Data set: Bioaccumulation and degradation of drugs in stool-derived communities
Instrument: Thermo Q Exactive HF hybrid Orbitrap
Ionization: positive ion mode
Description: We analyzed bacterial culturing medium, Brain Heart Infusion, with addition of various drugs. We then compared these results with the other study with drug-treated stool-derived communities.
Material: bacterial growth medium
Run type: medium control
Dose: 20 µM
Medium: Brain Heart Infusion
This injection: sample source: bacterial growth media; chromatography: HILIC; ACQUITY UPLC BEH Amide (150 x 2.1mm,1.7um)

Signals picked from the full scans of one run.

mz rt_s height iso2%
380.203 183 1.0e6 -
213.208 183 6.9e5 -
623.216 183 5.2e5 -
265.674 183 4.7e5 -
309.695 183 3.4e5 -
419.213 183 3.2e5 -
433.241 183 3.1e5 -
390.198 183 1.1e6 -
391.182 183 4.9e5 -
410.214 183 4.7e5 -
388.713 183 4.0e5 -
349.172 184 1.9e6 -
173.134 184 1.0e6 -
252.169 184 6.8e5 -
238.166 184 6.6e5 -
377.167 184 4.9e5 -
551.195 184 4.3e5 -
401.263 184 3.8e5 -
308.159 184 3.7e5 -
259.627 184 1.2e6 -
318.130 184 1.2e6 -
300.198 184 5.7e5 -
587.310 184 4.2e5 -
301.685 184 3.6e5 -
243.151 184 3.3e5 -
587.804 184 3.1e5 -
491.788 185 1.5e6 -
178.071 185 9.7e5 -
190.107 185 8.5e5 -
192.087 185 8.0e5 -
420.715 185 7.9e5 -
328.194 185 6.9e5 -
200.637 185 6.5e5 -
401.895 185 5.2e5 -
296.098 185 5.0e5 -
294.155 185 3.6e5 -
237.158 185 3.1e5 -
151.035 185 1.4e6 14
142.590 185 5.3e5 -
156.593 185 4.3e5 -
251.161 185 3.4e5 -
484.780 185 3.3e5 -
373.178 185 3.2e5 -
176.092 185 3.2e5 -
475.739 185 3.1e5 -
187.629 185 6.6e5 -
316.188 186 4.2e6 -
352.118 186 7.1e5 -
202.635 186 4.5e5 -
201.632 186 4.4e5 -
173.626 186 3.9e5 -
374.251 186 3.8e5 -
166.114 186 1.5e6 -
152.111 186 9.1e5 -
346.245 186 6.8e5 -
312.178 186 6.3e5 -
380.217 186 5.1e5 -
376.256 186 3.6e5 -
143.597 186 3.2e5 -
303.214 187 2.5e6 -
477.772 187 3.9e5 -
275.208 187 3.2e6 -
412.231 187 4.5e5 -
216.632 187 4.1e5 -
86.097 188 2.1e6 -
266.658 188 1.1e6 -
532.309 188 3.8e5 -
230.143 188 3.2e5 -
81.017 188 1.2e6 -
118.065 188 1.8e6 -
86.097 189 2.3e6 -
357.694 189 6.1e5 -
61.040 190 6.6e5 -
226.082 191 5.6e5 -
426.223 191 4.5e5 -
81.017 192 1.3e6 -
118.065 192 1.9e6 -
61.040 192 8.8e5 -
214.101 194 3.2e5 -
146.165 195 2.7e6 -
233.125 195 4.0e5 -
118.065 195 2.1e6 -
167.013 196 7.0e5 -
214.078 196 3.7e5 -
125.986 196 9.2e5 -
81.017 197 1.5e6 -
536.890 197 3.1e5 -
74.097 198 2.6e6 -
553.916 198 6.3e5 -
214.101 198 3.4e5 -
242.983 199 2.1e6 -
81.017 199 1.9e6 -
86.097 199 1.9e6 -
77.040 199 3.2e5 -
159.969 201 1.1e6 -
95.049 201 7.8e5 -
214.080 201 4.5e5 -
141.959 201 2.9e6 -
118.065 201 2.5e6 -
74.097 201 2.4e6 -
